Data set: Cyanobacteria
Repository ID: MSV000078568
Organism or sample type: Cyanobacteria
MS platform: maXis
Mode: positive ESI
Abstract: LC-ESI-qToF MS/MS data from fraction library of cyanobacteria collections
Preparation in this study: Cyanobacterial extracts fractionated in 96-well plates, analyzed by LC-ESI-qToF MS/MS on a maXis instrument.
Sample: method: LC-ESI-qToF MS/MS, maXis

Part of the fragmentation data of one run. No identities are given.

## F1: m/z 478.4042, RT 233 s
>40%: [352.158 / 419.371 / 475.317 / 475.807 / 476.209 / 476.262 / 476.316 / 476.709]
10-40%: [131.083 / 146.185 / 155.074 / 163.107 / 229.080 / 239.185 / 263.158 / 408.239 / 410.208 / 410.917 / 417.661 / 433.158 / 437.043 / 459.215]

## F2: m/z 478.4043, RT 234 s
>40%: [475.316 / 476.220 / 476.267 / 476.310]
10-40%: [135.050 / 144.932 / 168.038 / 192.107 / 253.141 / 323.000 / 373.195 / 382.878 / 421.181 / 441.199 / 444.199 / 450.243 / 452.751 / 457.208 / 475.721 / 475.805 / 476.155 / 476.733]

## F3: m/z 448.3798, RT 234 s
>40%: [446.204]
<10%: [86.076 / 93.033 / 109.945 / 145.097 / 230.093 / 239.129 / 275.151 / 349.158 / 372.205 / 377.675 / 384.209 / 386.152 / 391.236 / 394.972 / 395.142 / 405.321 / 408.227 / 432.246 / 439.708 / 445.431 / 446.099]

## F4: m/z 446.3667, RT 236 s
>40%: [166.094 / 195.245 / 200.916 / 224.122 / 227.030 / 240.056 / 310.234 / 316.369 / 331.050 / 352.057 / 355.425 / 362.267 / 371.191 / 372.211 / 373.060 / 375.169 / 385.027 / 404.197 / 416.214 / 424.344 / 444.277 / 446.372]

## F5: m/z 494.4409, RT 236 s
>40%: [157.994 / 167.111 / 173.132 / 180.076 / 190.042 / 217.056 / 224.021 / 242.079 / 243.082 / 288.937 / 318.219 / 362.229 / 404.201 / 424.213 / 424.246 / 446.214 / 458.289 / 476.212 / 476.248 / 478.207 / 478.253 / 492.213]

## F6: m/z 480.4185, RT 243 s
>40%: [478.232]
<10%: [95.039 / 148.075 / 151.036 / 158.069 / 167.108 / 204.184 / 272.089 / 288.920 / 345.176 / 347.921 / 352.131 / 379.700 / 399.378 / 403.145 / 450.253 / 451.236 / 463.261 / 463.685 / 465.306 / 477.211 / 478.141]

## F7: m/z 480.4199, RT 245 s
>40%: [478.234]
10-40%: [233.188 / 326.112]
<10%: [184.052 / 226.764 / 230.857 / 235.137 / 237.141 / 298.218 / 342.886 / 369.231 / 398.270 / 402.027 / 434.237 / 452.252 / 461.093 / 466.271 / 468.773 / 474.767 / 477.211 / 477.254 / 478.792]

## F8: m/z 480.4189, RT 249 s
>40%: [478.238]
10-40%: [110.974 / 135.078 / 163.076 / 167.108 / 196.113 / 206.159 / 253.120 / 260.062 / 261.231 / 283.107 / 362.199 / 362.923 / 381.879 / 393.223 / 409.761 / 418.170 / 429.674 / 449.717 / 450.718 / 475.392 / 477.222]

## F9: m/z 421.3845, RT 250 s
>40%: [129.908 / 133.098 / 134.973 / 141.044 / 147.050 / 167.111 / 184.053 / 214.090 / 223.188 / 254.083 / 259.927 / 261.147 / 266.100 / 288.926 / 308.882 / 310.235 / 340.960 / 351.109 / 362.085 / 385.722 / 400.214 / 419.241]

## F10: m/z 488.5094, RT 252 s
>40%: [109.104 / 140.150 / 198.918 / 250.033 / 288.918 / 317.052 / 350.894 / 373.033 / 385.179 / 411.228 / 413.264 / 418.881 / 433.099 / 452.226 / 454.269 / 459.184 / 462.114 / 469.315 / 470.329 / 471.327 / 476.894 / 478.768]

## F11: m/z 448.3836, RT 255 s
>40%: [147.081 / 189.162 / 277.121 / 295.277 / 296.132 / 353.940 / 366.924 / 376.283 / 377.682 / 385.335 / 386.187 / 387.944 / 398.110 / 400.707 / 402.225 / 426.350 / 446.209 / 446.307]
10-40%: [139.073 / 368.913 / 392.102 / 394.849]

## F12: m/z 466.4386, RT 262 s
>40%: [210.149 / 463.224 / 463.327 / 464.237]
10-40%: [125.106 / 147.081 / 168.017 / 202.064 / 209.120 / 242.091 / 245.971 / 273.232 / 286.237 / 348.989 / 378.176 / 406.194 / 443.734 / 446.038 / 450.221 / 463.309 / 463.495 / 464.287]

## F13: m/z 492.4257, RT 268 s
>40%: [137.094 / 164.105 / 192.101 / 350.901 / 374.937 / 380.386 / 458.217 / 489.288 / 489.338 / 490.272]
10-40%: [153.068 / 207.108 / 307.201 / 310.064 / 369.674 / 390.201 / 420.220 / 436.218 / 456.199 / 457.143 / 457.221 / 460.246]

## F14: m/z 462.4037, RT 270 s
>40%: [101.062 / 110.060 / 149.062 / 159.141 / 214.009 / 228.098 / 262.025 / 300.984 / 320.320 / 329.910 / 337.152 / 339.902 / 376.940 / 377.203 / 378.042 / 384.406 / 387.251 / 396.964 / 414.186 / 421.237 / 460.215 / 460.327]

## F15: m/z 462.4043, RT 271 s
>40%: [240.957 / 283.082 / 288.128 / 311.338 / 319.142 / 341.982 / 442.232 / 459.022]

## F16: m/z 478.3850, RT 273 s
>40%: [476.218]
10-40%: [95.903 / 98.998 / 154.039 / 168.090 / 187.148 / 224.119 / 250.073 / 255.149 / 258.063 / 260.193 / 282.841 / 318.968 / 341.074 / 349.150 / 364.694 / 367.873 / 444.268 / 445.280 / 457.131 / 475.320 / 476.334]

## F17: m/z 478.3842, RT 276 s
>40%: [476.215]
10-40%: [127.039 / 133.986 / 169.014 / 204.884 / 214.916 / 309.106 / 339.224 / 346.182 / 362.888 / 381.968 / 385.898 / 400.907 / 409.450 / 420.973 / 424.213 / 425.238 / 429.870 / 442.266 / 461.315 / 465.027 / 475.431]

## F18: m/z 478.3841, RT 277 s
>40%: [107.982 / 164.104 / 240.948 / 243.947 / 273.072 / 307.062 / 338.878 / 347.743 / 349.065 / 349.921 / 360.069 / 372.703 / 375.104 / 409.265 / 415.192 / 420.332 / 430.994 / 431.515 / 433.878 / 437.030 / 476.255 / 476.305]

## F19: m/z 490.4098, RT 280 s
>40%: [488.334]
10-40%: [288.920 / 310.927 / 344.134 / 430.207 / 454.794]
<10%: [145.061 / 196.135 / 199.069 / 232.923 / 271.115 / 277.045 / 279.069 / 302.110 / 346.271 / 362.140 / 364.360 / 374.957 / 390.862 / 450.256 / 457.267 / 470.292]

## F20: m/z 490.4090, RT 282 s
>40%: [488.333]
10-40%: [194.115 / 238.081 / 288.923 / 362.110 / 362.146 / 363.154 / 381.921 / 383.264 / 393.893 / 416.317 / 419.174 / 447.238 / 456.211 / 471.328 / 479.300]
<10%: [351.672 / 424.897 / 451.689 / 455.215 / 483.577 / 487.722]

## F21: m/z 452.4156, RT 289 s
>40%: [422.209]
10-40%: [162.055 / 213.066 / 224.198 / 244.133 / 272.809 / 326.126 / 389.361 / 402.022 / 423.211 / 424.211 / 450.362 / 450.687]
<10%: [133.107 / 162.997 / 163.112 / 180.022 / 188.110 / 202.056 / 378.235 / 380.665 / 420.246]

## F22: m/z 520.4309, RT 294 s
>40%: [132.096 / 164.107 / 214.017 / 220.053 / 298.118 / 316.938 / 372.153 / 377.952 / 381.189 / 383.847 / 411.856 / 435.225 / 441.529 / 458.339 / 461.164 / 464.211 / 467.282 / 469.252 / 494.012 / 501.328 / 501.992 / 507.500]

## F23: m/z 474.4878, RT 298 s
>40%: [197.140 / 197.965 / 202.121 / 226.952 / 238.133 / 268.876 / 268.970 / 327.208 / 345.893 / 363.175 / 369.104 / 376.836 / 386.934 / 393.202 / 394.897 / 395.312 / 405.922 / 407.021 / 408.842 / 423.422 / 443.274 / 472.787]

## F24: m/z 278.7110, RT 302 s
>40%: [249.112 / 250.112]
10-40%: [103.054 / 131.047 / 137.087 / 139.996 / 156.813 / 176.047 / 178.049 / 180.968 / 211.105 / 211.172 / 212.014 / 225.097 / 233.097 / 240.108 / 240.176 / 241.106 / 258.107 / 259.115 / 260.122 / 260.944]

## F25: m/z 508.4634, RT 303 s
>40%: [181.201 / 459.227 / 460.227 / 479.206 / 492.267]
10-40%: [121.065 / 249.962 / 298.108 / 306.090 / 400.297 / 413.183 / 423.168 / 438.199 / 459.732 / 461.239 / 462.246 / 472.303 / 478.191 / 483.714 / 494.164 / 495.381 / 506.174]

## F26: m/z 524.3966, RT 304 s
>40%: [460.190 / 478.203 / 522.243]
10-40%: [131.048 / 240.019 / 245.036 / 262.148 / 294.169 / 312.185 / 392.188 / 400.222 / 428.163 / 442.226 / 461.196 / 462.189 / 479.203 / 480.200 / 481.204 / 496.208 / 498.203 / 499.206 / 521.254]

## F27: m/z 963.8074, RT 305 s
>40%: [460.192 / 462.237 / 524.209]
10-40%: [462.192 / 478.202 / 479.205 / 480.200 / 520.239 / 525.212 / 526.206 / 527.207 / 530.224]
<10%: [461.197 / 463.193 / 463.243 / 464.236 / 496.210 / 521.247 / 522.242 / 523.245 / 918.449 / 919.456]

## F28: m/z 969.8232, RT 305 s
>40%: [462.238]
10-40%: [463.241 / 464.236 / 530.226]
<10%: [460.195 / 462.191 / 463.196 / 465.237 / 478.204 / 479.202 / 480.202 / 524.206 / 525.217 / 526.208 / 527.208 / 531.227 / 532.224]

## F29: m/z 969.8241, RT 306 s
>40%: [462.239]
10-40%: [463.242 / 464.237 / 530.225]
<10%: [460.195 / 461.196 / 462.191 / 465.238 / 466.237 / 478.206 / 480.200 / 524.210 / 525.211 / 526.212 / 527.209 / 531.226 / 532.226]

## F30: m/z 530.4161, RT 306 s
>40%: [462.240 / 464.237]
10-40%: [463.239]
<10%: [146.106 / 148.116 / 181.041 / 186.047 / 190.841 / 195.112 / 201.128 / 248.099 / 266.136 / 280.158 / 352.154 / 410.184 / 465.233 / 480.207 / 481.228 / 482.248 / 487.183 / 491.673 / 496.251]

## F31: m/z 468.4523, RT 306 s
>40%: [465.239 / 466.243]
10-40%: [408.230]
<10%: [121.066 / 131.045 / 147.043 / 149.058 / 163.073 / 184.050 / 186.046 / 224.200 / 409.229 / 410.230 / 411.227 / 436.263 / 437.197 / 438.258 / 440.253 / 462.143 / 465.126]

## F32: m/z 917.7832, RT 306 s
>40%: [478.212 / 480.209]
10-40%: [460.194 / 479.213 / 481.211 / 482.245]
<10%: [355.426 / 452.195 / 459.227 / 459.731 / 460.730 / 461.200 / 461.235 / 462.192 / 462.239 / 473.247 / 474.242 / 482.750 / 483.250 / 484.219 / 679.348 / 702.875]

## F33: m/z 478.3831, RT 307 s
>40%: [155.066 / 159.122 / 182.033 / 182.090 / 210.262 / 336.380 / 342.145 / 411.221 / 415.846 / 425.313 / 441.455 / 460.256 / 472.525 / 475.770 / 476.241 / 476.830]

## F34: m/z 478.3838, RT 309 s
>40%: [157.063 / 178.044 / 180.063 / 210.081 / 210.245 / 249.068 / 276.166 / 280.242 / 303.132 / 327.203 / 333.227 / 344.198 / 360.052 / 392.187 / 407.229 / 426.188 / 460.220 / 464.724 / 465.209 / 475.232 / 475.317 / 476.254]

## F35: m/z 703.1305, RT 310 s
>40%: [482.252 / 482.751 / 483.251]
10-40%: [271.129 / 287.129 / 396.228 / 449.692 / 459.235 / 459.737 / 460.224 / 473.241 / 474.743 / 475.245 / 481.242 / 483.754 / 484.257 / 484.750 / 701.442]
<10%: [165.021 / 446.237 / 472.079 / 483.113]

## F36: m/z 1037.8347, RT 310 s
>40%: [462.239 / 464.234]
10-40%: [463.239 / 465.236]
<10%: [289.318 / 394.250 / 447.362 / 460.191 / 498.216 / 510.297 / 530.165 / 546.184 / 548.202 / 567.156 / 593.207 / 594.213 / 594.805 / 595.188 / 595.254 / 596.244 / 598.207 / 791.904]

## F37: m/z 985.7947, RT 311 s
>40%: [462.236 / 463.244 / 546.188]
10-40%: [460.191 / 461.195 / 462.190 / 464.236 / 465.247 / 478.207 / 480.199 / 496.192 / 528.182 / 538.895 / 542.205 / 543.198 / 544.198 / 544.277 / 547.214 / 548.190 / 549.189 / 550.295 / 726.773]

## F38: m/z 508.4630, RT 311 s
>40%: [436.258]
10-40%: [400.277 / 437.263 / 438.258 / 459.225 / 459.740 / 460.233 / 462.229 / 472.304 / 478.199 / 490.265 / 492.269 / 506.268]
<10%: [190.094 / 370.214 / 460.740 / 466.254 / 474.315 / 480.245 / 491.277 / 503.774 / 505.177]

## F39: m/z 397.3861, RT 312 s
>40%: [106.088 / 122.056 / 211.102 / 212.110 / 215.070 / 219.157 / 220.072 / 224.096 / 225.199 / 233.100 / 236.007 / 248.098 / 294.177 / 296.140 / 298.269 / 299.282 / 303.184 / 338.265 / 339.122 / 372.099 / 380.255 / 381.027]

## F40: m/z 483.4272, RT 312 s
>40%: [199.051 / 230.092 / 436.260 / 468.285]
10-40%: [176.105 / 212.083 / 437.260 / 454.269 / 469.289 / 470.291]
<10%: [135.079 / 181.040 / 189.158 / 200.051 / 231.092 / 238.218 / 452.191 / 452.252 / 454.197 / 470.207 / 480.205 / 481.212]

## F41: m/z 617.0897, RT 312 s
>40%: [459.231 / 459.733 / 460.228 / 460.729]
10-40%: [460.192 / 461.228 / 461.726]
<10%: [184.051 / 185.033 / 202.061 / 249.109 / 398.750 / 408.232 / 409.732 / 426.224 / 428.171 / 435.709 / 461.185 / 462.188 / 462.228 / 464.182 / 606.331]

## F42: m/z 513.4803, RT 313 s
>40%: [510.293 / 511.295]
10-40%: [436.258 / 437.262 / 438.255 / 439.258]
<10%: [133.153 / 183.100 / 285.239 / 306.073 / 351.310 / 400.284 / 440.243 / 453.069 / 460.734 / 474.323 / 478.198 / 480.145 / 480.249 / 484.190 / 493.269 / 500.185]

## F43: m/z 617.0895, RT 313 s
>40%: [459.230 / 459.731 / 460.228 / 460.732]
10-40%: [185.045 / 298.270 / 408.233 / 427.210 / 428.164 / 446.173 / 451.706 / 458.715 / 460.189 / 461.227 / 461.733 / 478.202]
<10%: [150.067 / 361.740 / 383.221 / 397.241 / 443.199 / 459.380]

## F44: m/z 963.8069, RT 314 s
>40%: [462.236 / 520.242 / 522.255 / 524.207]
10-40%: [460.192 / 461.193 / 462.191 / 463.241 / 464.234 / 478.202 / 480.200 / 496.211 / 521.253 / 523.256 / 524.243 / 525.214 / 526.205]
<10%: [479.203 / 508.277 / 519.762 / 522.182 / 527.215]

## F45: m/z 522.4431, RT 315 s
>40%: [478.201 / 520.241]
10-40%: [131.047 / 262.145 / 280.156 / 312.181 / 392.185 / 410.203 / 428.163 / 460.192 / 462.184 / 462.219 / 479.203 / 480.203]
<10%: [173.163 / 280.117 / 294.178 / 387.227 / 424.214 / 461.191 / 478.398 / 496.213]

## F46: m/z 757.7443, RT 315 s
>40%: [118.058 / 166.045 / 185.071 / 202.065 / 203.065 / 204.075 / 207.177 / 269.163 / 298.266 / 315.127 / 316.284 / 398.249 / 408.231 / 410.231 / 440.251 / 440.302 / 441.258 / 442.245 / 462.235 / 466.229 / 477.215 / 478.211]

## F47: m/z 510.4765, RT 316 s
>40%: [508.281]
10-40%: [436.258]
<10%: [178.121 / 346.271 / 437.261 / 438.256 / 439.252 / 472.299 / 487.177 / 490.266 / 492.265 / 508.183]

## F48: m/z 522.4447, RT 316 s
>40%: [478.202 / 520.242]
10-40%: [210.975 / 280.156 / 281.159 / 294.169 / 312.183 / 392.192 / 425.216 / 460.190 / 462.191 / 462.238 / 479.207 / 496.216]
<10%: [119.054 / 221.997 / 343.193 / 419.749 / 421.875 / 424.218 / 434.217 / 442.219]

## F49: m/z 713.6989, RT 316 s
>40%: [173.129 / 202.064 / 327.054 / 455.244 / 459.225 / 459.722 / 461.246 / 462.219 / 464.246 / 482.751 / 489.222 / 489.252 / 490.239 / 490.728 / 491.742 / 492.241 / 497.249 / 497.726 / 506.546 / 522.265 / 642.374 / 660.295]

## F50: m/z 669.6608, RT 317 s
>40%: [227.060 / 259.138 / 312.192 / 328.268 / 339.099 / 408.229 / 421.034 / 452.241 / 456.013 / 462.238 / 463.239 / 464.236 / 466.242 / 497.216 / 634.335 / 666.872]
10-40%: [246.171 / 280.074 / 424.216 / 441.262 / 449.716 / 626.138]

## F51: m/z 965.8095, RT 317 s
>40%: [462.237 / 463.240 / 464.236 / 522.257]
10-40%: [460.192 / 465.237 / 478.202 / 523.259 / 524.208 / 524.254 / 525.213 / 525.260 / 526.200]
<10%: [462.184 / 466.241 / 479.226 / 480.199 / 509.283 / 521.239 / 526.265 / 527.209 / 530.234]

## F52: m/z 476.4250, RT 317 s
>40%: [247.184 / 270.742 / 331.368 / 331.749 / 338.067 / 338.261 / 340.078 / 376.311 / 389.243 / 410.229 / 416.673 / 418.193 / 424.229 / 424.295 / 432.871 / 443.690 / 459.248 / 459.721 / 460.215 / 460.733 / 462.729 / 470.329]

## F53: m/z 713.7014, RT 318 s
>40%: [104.053 / 120.051 / 149.054 / 184.054 / 240.105 / 391.216 / 408.234 / 410.225 / 459.235 / 459.738 / 460.191 / 460.232 / 460.728 / 461.723 / 462.302 / 464.186 / 464.225 / 491.253 / 491.738 / 494.190 / 549.281 / 559.118]

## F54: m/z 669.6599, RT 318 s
>40%: [224.098 / 257.143 / 263.174 / 293.127 / 294.180 / 356.919 / 419.215 / 452.235 / 460.182 / 462.241 / 463.251 / 464.234 / 494.358 / 523.717 / 544.223 / 560.446 / 589.245 / 616.476 / 617.292 / 652.369 / 667.232 / 667.401]

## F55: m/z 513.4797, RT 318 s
>40%: [510.292 / 511.295]
10-40%: [436.259 / 438.259]
<10%: [133.052 / 166.088 / 244.118 / 262.148 / 427.996 / 436.181 / 439.258 / 440.254 / 460.178 / 480.241 / 480.285 / 481.250 / 484.191 / 492.278 / 492.343 / 510.225 / 510.999 / 511.782]

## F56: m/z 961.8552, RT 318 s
>40%: [462.237 / 522.258]
10-40%: [463.240 / 464.237 / 520.244 / 523.262 / 524.256]
<10%: [460.194 / 465.241 / 476.248 / 477.255 / 478.207 / 508.272 / 521.245 / 524.210 / 525.259 / 526.206 / 917.446]

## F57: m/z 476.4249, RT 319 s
>40%: [121.062 / 187.087 / 200.062 / 205.040 / 222.905 / 323.780 / 387.717 / 392.149 / 403.228 / 411.233 / 432.374 / 434.176 / 436.730 / 441.124 / 442.248 / 443.283 / 458.233 / 460.198 / 461.177 / 466.826 / 474.198 / 474.324]

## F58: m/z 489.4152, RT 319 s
>40%: [199.050 / 437.261 / 438.258 / 468.291 / 470.282]
10-40%: [119.085 / 148.111 / 149.063 / 181.040 / 181.944 / 201.045 / 202.051 / 230.094 / 231.093 / 232.092 / 240.105 / 411.227 / 419.176 / 436.271 / 457.274 / 471.284 / 478.198]

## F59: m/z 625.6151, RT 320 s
>40%: [155.078 / 183.103 / 196.146 / 224.921 / 230.110 / 263.128 / 310.278 / 313.149 / 459.248 / 467.721 / 496.205 / 497.225 / 553.317 / 554.169 / 561.105 / 572.631 / 573.279 / 574.700 / 593.251 / 607.095 / 622.751 / 623.407]

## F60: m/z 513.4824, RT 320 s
>40%: [510.292]
10-40%: [436.256 / 437.259 / 511.294]
<10%: [145.099 / 182.012 / 213.070 / 360.065 / 377.725 / 389.321 / 417.213 / 424.073 / 430.279 / 438.256 / 439.267 / 450.273 / 467.278 / 472.212 / 485.204 / 493.288 / 511.385 / 511.832]

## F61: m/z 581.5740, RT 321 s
>40%: [91.051 / 141.053 / 157.097 / 178.118 / 243.978 / 247.043 / 261.231 / 275.108 / 279.801 / 285.992 / 294.173 / 330.156 / 425.316 / 484.182 / 486.212 / 491.240 / 529.955 / 533.323 / 542.196 / 546.407 / 547.826 / 572.836]

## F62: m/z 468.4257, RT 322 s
>40%: [465.238]
10-40%: [466.251]
<10%: [131.045 / 166.040 / 199.055 / 201.050 / 202.068 / 211.091 / 306.073 / 356.371 / 379.188 / 383.161 / 396.734 / 409.651 / 412.176 / 420.246 / 422.287 / 429.207 / 430.993 / 436.261 / 439.278 / 451.372]

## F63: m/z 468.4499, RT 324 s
>40%: [465.239 / 466.258]
10-40%: [67.904 / 183.116 / 309.214 / 390.221 / 404.265 / 410.228 / 417.111 / 422.284 / 427.728 / 428.209 / 436.255 / 440.293 / 446.275 / 454.303]
<10%: [119.048 / 238.216 / 436.298 / 440.255 / 455.435 / 463.243]
